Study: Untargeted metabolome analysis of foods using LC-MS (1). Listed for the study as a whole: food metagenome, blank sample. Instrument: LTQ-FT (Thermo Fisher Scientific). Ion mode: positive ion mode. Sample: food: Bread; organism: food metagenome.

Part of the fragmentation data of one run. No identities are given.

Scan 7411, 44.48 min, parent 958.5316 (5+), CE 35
618.476 = 11
775.518 = 21
826.874 = 12
861.443 = 14
886.939 = 12
914.408 = 29
930.664 = 30
936.956 = 25
963.583 = 27
991.570 = 36
1038.597 = 18
1054.804 = 29
1078.515 = 26
1089.435 = 14
1094.171 = 31
1135.808 = 19
1142.244 = 21
1169.298 = 25
1175.496 = 17
1216.978 = 24
1218.730 = 22
1867.776 = 12
1886.055 = 100
1896.219 = 45
1920.893 = 12
1923.092 = 31
1936.444 = 29
1944.351 = 22
1946.481 = 39
1954.219 = 12
1957.589 = 39
1969.799 = 32
1976.457 = 85
1977.265 = 19
1984.434 = 13
1989.076 = 14

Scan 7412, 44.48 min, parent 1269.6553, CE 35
364.671 = 9
657.134 = 21
727.553 = 25
813.711 = 19
866.052 = 14
904.344 = 17
906.401 = 6
971.760 = 19
1048.986 = 25
1100.672 = 40
1161.042 = 26
1167.356 = 41
1172.848 = 21
1247.915 = 20
1251.233 = 100

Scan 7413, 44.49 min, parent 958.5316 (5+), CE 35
643.254 = 8
931.638 = 8
942.466 = 9
945.598 = 20
1051.214 = 7
1058.874 = 9
1078.745 = 11
1159.016 = 11
1242.122 = 8
1251.159 = 18
1839.182 = 22
1857.040 = 6
1859.297 = 73
1922.676 = 26
1928.627 = 11
1933.219 = 12
1934.673 = 37
1941.290 = 10
1954.167 = 19
1962.488 = 7
1969.012 = 57
1970.146 = 15
1972.251 = 8
1972.988 = 46
1975.037 = 25
1976.966 = 12
1979.974 = 7
1982.021 = 12
1986.109 = 15
1988.827 = 72
1991.029 = 83
1993.497 = 100
1996.808 = 15
1997.622 = 15
1998.373 = 63
1999.457 = 10

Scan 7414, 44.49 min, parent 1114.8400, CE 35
494.604 = 17
500.330 = 7
532.297 = 16
693.526 = 30
776.114 = 13
811.504 = 9
814.589 = 11
853.808 = 25
868.082 = 14
871.148 = 29
912.609 = 64
942.498 = 19
950.910 = 22
987.804 = 20
1005.015 = 15
1032.795 = 16
1037.872 = 19
1070.701 = 10
1081.905 = 8
1084.608 = 100
1096.648 = 15

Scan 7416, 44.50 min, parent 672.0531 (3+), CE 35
541.050 = 5
568.582 = 5
610.703 = 100
611.616 = 3
644.204 = 5
652.587 = 3
657.347 = 5
677.074 = 4
782.891 = 6
806.531 = 4
810.600 = 13
812.630 = 4
825.646 = 4
828.507 = 4
831.016 = 4
915.560 = 49
1809.582 = 9
1848.006 = 6
1888.419 = 7
1904.483 = 26
1905.511 = 11
1917.483 = 9
1926.190 = 4
1934.289 = 6
1941.707 = 7
1947.598 = 7
1956.423 = 12
1961.609 = 9
1969.895 = 5
1971.499 = 5
1972.579 = 36
1975.365 = 10
1977.543 = 32
1994.398 = 8
1995.340 = 64
1998.537 = 16

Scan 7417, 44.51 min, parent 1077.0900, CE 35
583.282 = 13
594.574 = 21
664.724 = 11
668.065 = 10
771.349 = 12
831.235 = 11
832.280 = 49
833.507 = 18
852.297 = 11
857.720 = 15
882.057 = 26
921.807 = 22
930.811 = 21
936.282 = 15
972.386 = 21
979.075 = 52
985.624 = 38
995.104 = 25
997.740 = 38
1003.589 = 21
1010.481 = 21
1012.625 = 50
1019.563 = 76
1025.984 = 44
1027.197 = 55
1032.565 = 60
1033.427 = 40
1034.742 = 11
1037.985 = 52
1042.629 = 64
1049.668 = 33
1052.711 = 100
1058.748 = 52
1059.660 = 85
1060.393 = 17
1065.453 = 65

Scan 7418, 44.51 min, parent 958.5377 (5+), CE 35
692.481 = 18
826.668 = 24
849.390 = 19
872.889 = 16
914.266 = 81
935.427 = 31
938.876 = 56
940.119 = 33
940.978 = 25
965.527 = 16
991.412 = 53
1005.899 = 40
1021.231 = 18
1040.797 = 22
1054.773 = 25
1062.549 = 20
1078.504 = 47
1093.680 = 100
1126.513 = 19
1132.820 = 37
1164.950 = 18
1169.115 = 55
1218.735 = 59
1340.592 = 35
1865.910 = 27
1900.494 = 56
1927.211 = 16
1935.931 = 30
1952.081 = 56
1960.196 = 20
1966.482 = 21
1975.476 = 26
1979.222 = 30
1980.103 = 29
1981.510 = 18
1993.490 = 72

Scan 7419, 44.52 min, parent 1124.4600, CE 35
817.377 = 96
832.480 = 24
833.360 = 23
848.333 = 29
869.328 = 14
940.077 = 72
967.166 = 53
1042.126 = 63
1060.686 = 9
1080.649 = 29
1106.264 = 100
1107.379 = 14
1111.799 = 28

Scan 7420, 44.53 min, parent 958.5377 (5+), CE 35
708.969 = 4
753.315 = 3
809.347 = 5
835.209 = 3
855.849 = 3
914.234 = 5
916.019 = 10
940.913 = 4
1035.626 = 6
1057.799 = 10
1072.402 = 3
1094.306 = 10
1101.786 = 4
1139.153 = 6
1229.493 = 5
1245.228 = 5
1385.265 = 3
1824.779 = 4
1867.438 = 3
1868.812 = 8
1892.053 = 10
1909.882 = 3
1929.835 = 50
1933.325 = 8
1949.829 = 7
1950.929 = 6
1957.209 = 8
1961.908 = 4
1963.480 = 4
1966.068 = 3
1967.692 = 100
1969.044 = 21
1975.253 = 28
1991.553 = 11
1997.622 = 4
1998.962 = 13

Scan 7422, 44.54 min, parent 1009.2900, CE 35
453.473 = 8
611.435 = 7
656.151 = 10
686.297 = 8
710.559 = 11
712.449 = 12
735.105 = 16
802.478 = 11
804.731 = 10
811.251 = 20
811.996 = 25
812.658 = 10
817.065 = 12
823.895 = 13
877.352 = 14
882.000 = 9
904.551 = 10
907.786 = 13
909.841 = 10
916.336 = 100
917.032 = 41
917.698 = 23
919.557 = 20
933.414 = 13
949.379 = 60
952.315 = 9
955.564 = 13
958.535 = 9
959.447 = 10
964.640 = 24
976.955 = 40
990.798 = 9
991.450 = 8
993.048 = 23
994.177 = 10
1000.080 = 15

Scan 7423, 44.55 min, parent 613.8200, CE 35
217.196 = 12
220.059 = 32
225.059 = 5
236.261 = 17
296.230 = 28
297.158 = 23
305.287 = 9
311.260 = 11
353.355 = 14
369.220 = 12
380.270 = 12
382.416 = 32
389.215 = 38
401.373 = 25
444.256 = 9
446.387 = 8
449.048 = 19
453.072 = 10
455.464 = 16
465.086 = 11
466.877 = 22
486.379 = 18
488.382 = 19
495.422 = 5
500.383 = 6
501.268 = 20
505.401 = 42
538.833 = 23
551.385 = 26
580.104 = 87
586.233 = 35
595.369 = 59
596.382 = 32
597.263 = 100
603.405 = 19
604.584 = 18

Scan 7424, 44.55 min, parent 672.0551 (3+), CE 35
474.382 = 6
651.937 = 9
653.801 = 9
654.579 = 4
655.655 = 10
660.261 = 4
743.533 = 11
758.976 = 7
769.082 = 8
1770.257 = 5
1772.334 = 7
1853.497 = 4
1878.033 = 13
1886.383 = 6
1897.265 = 9
1910.904 = 13
1916.805 = 5
1919.543 = 6
1935.477 = 5
1937.816 = 42
1942.331 = 18
1945.306 = 4
1957.010 = 5
1962.871 = 4
1966.724 = 10
1967.398 = 23
1969.878 = 5
1973.979 = 11
1976.518 = 44
1979.835 = 18
1986.995 = 5
1987.754 = 4
1995.946 = 7
1996.622 = 4
1997.934 = 100
1999.539 = 13

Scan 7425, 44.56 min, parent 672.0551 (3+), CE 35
610.850 = 100
611.633 = 3
810.690 = 15
915.713 = 37
1889.691 = 3
1944.445 = 10

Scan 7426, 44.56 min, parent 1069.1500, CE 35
564.284 = 24
584.508 = 37
599.490 = 28
621.195 = 38
634.317 = 28
730.591 = 40
773.117 = 100
780.043 = 27
808.507 = 83
810.251 = 46
824.717 = 31
843.530 = 42
870.998 = 22
889.770 = 73
916.705 = 29
943.380 = 34
947.042 = 26
955.512 = 34
960.466 = 27
968.069 = 25
998.730 = 23
1003.465 = 22
1013.047 = 48
1023.362 = 31
1028.585 = 27
1030.180 = 29
1034.626 = 50
1041.523 = 81
1043.594 = 25
1044.725 = 39
1047.133 = 79
1051.570 = 56
1052.491 = 22
1055.121 = 74
1056.148 = 62
1057.042 = 30

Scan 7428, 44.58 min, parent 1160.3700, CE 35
439.851 = 33
456.186 = 11
491.434 = 6
520.782 = 23
655.402 = 13
753.735 = 64
806.383 = 10
827.701 = 10
836.220 = 16
860.293 = 13
870.650 = 10
883.543 = 11
915.375 = 9
932.704 = 28
944.727 = 26
952.896 = 13
955.536 = 63
964.292 = 31
964.969 = 15
969.625 = 12
976.475 = 11
1013.453 = 60
1017.861 = 55
1018.890 = 57
1051.525 = 20
1062.399 = 16
1124.633 = 71
1142.104 = 100
1142.884 = 51

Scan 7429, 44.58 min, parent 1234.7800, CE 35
452.381 = 17
455.034 = 5
465.675 = 15
540.308 = 14
671.507 = 26
704.362 = 18
714.364 = 18
782.079 = 28
790.257 = 9
804.496 = 100
829.313 = 23
851.306 = 19
864.507 = 25
866.791 = 8
881.345 = 48
977.947 = 9
991.649 = 21
992.435 = 25
1040.566 = 9
1078.287 = 19
1112.357 = 86
1122.017 = 19
1123.120 = 20
1123.888 = 8
1125.362 = 6
1190.649 = 12
1205.135 = 13
1216.201 = 50
1217.171 = 73

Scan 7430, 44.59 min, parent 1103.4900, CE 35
370.293 = 5
387.398 = 73
388.184 = 9
411.166 = 7
429.188 = 21
430.131 = 6
500.113 = 9
502.519 = 6
601.430 = 12
775.269 = 5
804.276 = 5
823.237 = 5
880.225 = 6
910.399 = 9
971.607 = 18
972.383 = 8
978.672 = 12
989.638 = 100
990.676 = 37
1009.262 = 10
1026.449 = 4
1027.388 = 7
1040.567 = 8
1041.897 = 7
1050.179 = 4
1058.884 = 41
1059.829 = 22
1060.685 = 6
1061.674 = 6
1067.606 = 26
1069.357 = 7
1070.189 = 7
1075.168 = 5
1084.617 = 53
1085.624 = 43
1090.143 = 25

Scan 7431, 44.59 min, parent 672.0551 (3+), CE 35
610.820 = 100
810.802 = 12
915.723 = 31
1906.618 = 8
1981.210 = 9
1991.029 = 5
1995.019 = 5

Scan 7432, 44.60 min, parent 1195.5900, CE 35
354.129 = 32
390.288 = 23
421.237 = 11
423.010 = 10
441.149 = 19
465.326 = 13
550.217 = 13
583.416 = 36
584.301 = 10
678.368 = 35
691.395 = 34
750.273 = 7
783.888 = 11
823.300 = 17
824.351 = 57
835.644 = 29
856.720 = 16
857.652 = 29
922.393 = 23
952.423 = 61
996.670 = 47
1000.308 = 8
1049.910 = 12
1127.385 = 6
1155.096 = 94
1159.026 = 9
1170.123 = 46
1175.016 = 69
1177.638 = 100
1178.552 = 40
1179.157 = 46

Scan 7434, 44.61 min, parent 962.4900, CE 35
472.084 = 47
591.360 = 46
598.990 = 32
646.340 = 33
685.758 = 33
786.444 = 37
787.874 = 61
831.388 = 29
855.566 = 41
860.890 = 43
877.278 = 44
880.777 = 72
889.665 = 30
893.385 = 42
894.327 = 69
894.944 = 30
900.447 = 29
901.245 = 58
904.892 = 32
911.524 = 36
916.491 = 53
917.940 = 60
919.450 = 42
921.135 = 42
923.891 = 66
930.401 = 47
932.955 = 65
933.667 = 89
935.630 = 67
939.601 = 41
943.284 = 73
944.249 = 49
945.144 = 38
945.965 = 50
950.019 = 100
951.758 = 28

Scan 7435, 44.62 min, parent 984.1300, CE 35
353.124 = 19
511.398 = 16
567.624 = 4
772.522 = 17
773.467 = 13
809.785 = 24
829.980 = 7
861.391 = 16
868.881 = 12
870.503 = 25
885.631 = 18
887.805 = 4
925.907 = 6
938.933 = 6
940.803 = 16
943.010 = 23
944.918 = 14
948.607 = 12
955.963 = 25
966.222 = 77
966.969 = 34
967.810 = 34
972.359 = 100

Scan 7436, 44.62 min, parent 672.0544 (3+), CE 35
610.860 = 3
1825.906 = 10
1868.072 = 6
1874.101 = 28
1902.600 = 4
1914.809 = 6
1972.131 = 15
1978.405 = 5
1981.832 = 5
1995.393 = 8
1997.330 = 5
1999.831 = 100

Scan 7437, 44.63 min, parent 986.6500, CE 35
526.366 = 17
616.700 = 26
647.261 = 17
670.335 = 18
708.353 = 20
710.786 = 21
726.759 = 25
811.230 = 24
816.531 = 28
824.719 = 23
847.715 = 16
859.667 = 19
865.336 = 30
880.269 = 16
885.119 = 19
894.143 = 100
904.980 = 43
931.972 = 40
935.245 = 20
937.657 = 38
938.914 = 34
942.095 = 38
946.289 = 53
948.198 = 39
950.754 = 40
951.711 = 24
953.452 = 56
958.866 = 36
961.745 = 40
963.018 = 68
964.602 = 17
967.773 = 31
968.866 = 30
969.697 = 45
970.775 = 58
974.188 = 47

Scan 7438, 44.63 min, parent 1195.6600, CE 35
504.429 = 16
599.481 = 11
707.401 = 6
708.586 = 14
709.395 = 8
724.413 = 22
745.611 = 28
748.538 = 68
795.156 = 9
842.643 = 21
846.815 = 9
854.659 = 11
919.943 = 20
921.706 = 27
951.556 = 35
983.481 = 100
992.443 = 12
999.595 = 26
1022.592 = 73
1049.034 = 36
1067.613 = 27
1116.935 = 23
1143.322 = 14
1149.907 = 10
1151.708 = 20
1157.322 = 29
1161.642 = 45
1177.851 = 6
1178.769 = 70

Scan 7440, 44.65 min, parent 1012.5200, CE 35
335.050 = 10
463.297 = 4
735.555 = 15
806.511 = 26
817.104 = 7
847.760 = 5
889.936 = 9
908.968 = 16
916.339 = 100
928.426 = 17
979.042 = 12
995.387 = 13

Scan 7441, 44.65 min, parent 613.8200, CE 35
245.078 = 9
261.007 = 4
269.052 = 6
335.363 = 4
337.265 = 5
344.406 = 4
354.336 = 47
357.313 = 12
371.187 = 5
389.208 = 6
392.375 = 7
414.679 = 5
465.552 = 24
501.466 = 10
530.554 = 41
534.523 = 7
542.256 = 18
545.560 = 23
577.463 = 25
580.479 = 100
583.629 = 4
585.521 = 17
586.631 = 20
590.287 = 6
593.772 = 14
595.994 = 49
597.689 = 9
604.526 = 6
605.290 = 9

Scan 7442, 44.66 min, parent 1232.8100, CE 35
356.425 = 33
404.202 = 17
583.511 = 36
589.433 = 6
684.941 = 7
811.238 = 7
814.021 = 50
825.460 = 13
872.712 = 9
948.552 = 10
982.858 = 23
989.519 = 22
993.573 = 30
1070.497 = 37
1104.121 = 55
1119.657 = 13
1142.259 = 23
1151.293 = 13
1152.151 = 31
1154.045 = 54
1155.626 = 98
1170.991 = 88
1174.693 = 6
1185.590 = 46
1205.192 = 14
1208.623 = 41
1216.529 = 100

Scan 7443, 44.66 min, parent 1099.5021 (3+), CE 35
598.247 = 13
776.071 = 6
804.509 = 7
836.522 = 7
882.297 = 6
908.165 = 6
943.789 = 11
989.472 = 7
1024.988 = 11
1038.908 = 14
1039.788 = 8
1064.963 = 21
1082.579 = 7
1169.700 = 6
1232.093 = 10
1241.093 = 7
1245.870 = 6
1395.702 = 6
1475.195 = 5
1600.379 = 7
1886.560 = 6
1922.851 = 33
1935.687 = 7
1950.075 = 10
1960.917 = 11
1966.622 = 7
1967.932 = 10
1971.578 = 18
1982.857 = 22
1983.817 = 8
1985.848 = 100
1986.635 = 42
1987.403 = 16
1990.239 = 92
1991.142 = 22
1995.554 = 31

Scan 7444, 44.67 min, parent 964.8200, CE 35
613.259 = 19
627.906 = 61
679.434 = 77
693.579 = 28
740.504 = 40
793.715 = 70
819.377 = 28
832.559 = 35
866.424 = 23
884.514 = 32
913.844 = 100
914.749 = 79
921.373 = 39
930.627 = 31
936.301 = 28
939.320 = 47
946.603 = 84
947.355 = 56
948.374 = 38
952.721 = 81

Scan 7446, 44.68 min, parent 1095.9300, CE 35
337.255 = 12
431.061 = 20
448.266 = 42
462.322 = 34
517.460 = 7
610.477 = 20
641.477 = 7
645.550 = 20
677.582 = 31
707.764 = 16
742.357 = 24
743.248 = 21
833.125 = 9
839.300 = 20
871.359 = 42
929.254 = 21
938.466 = 23
954.970 = 20
956.313 = 19
967.729 = 11
973.895 = 16
980.530 = 24
986.606 = 66
1015.745 = 70
1020.063 = 9
1021.608 = 18
1028.415 = 31
1034.723 = 23
1051.634 = 12
1052.676 = 76
1060.385 = 24
1067.904 = 33
1077.521 = 100
1080.196 = 9
1081.481 = 15
1084.437 = 41
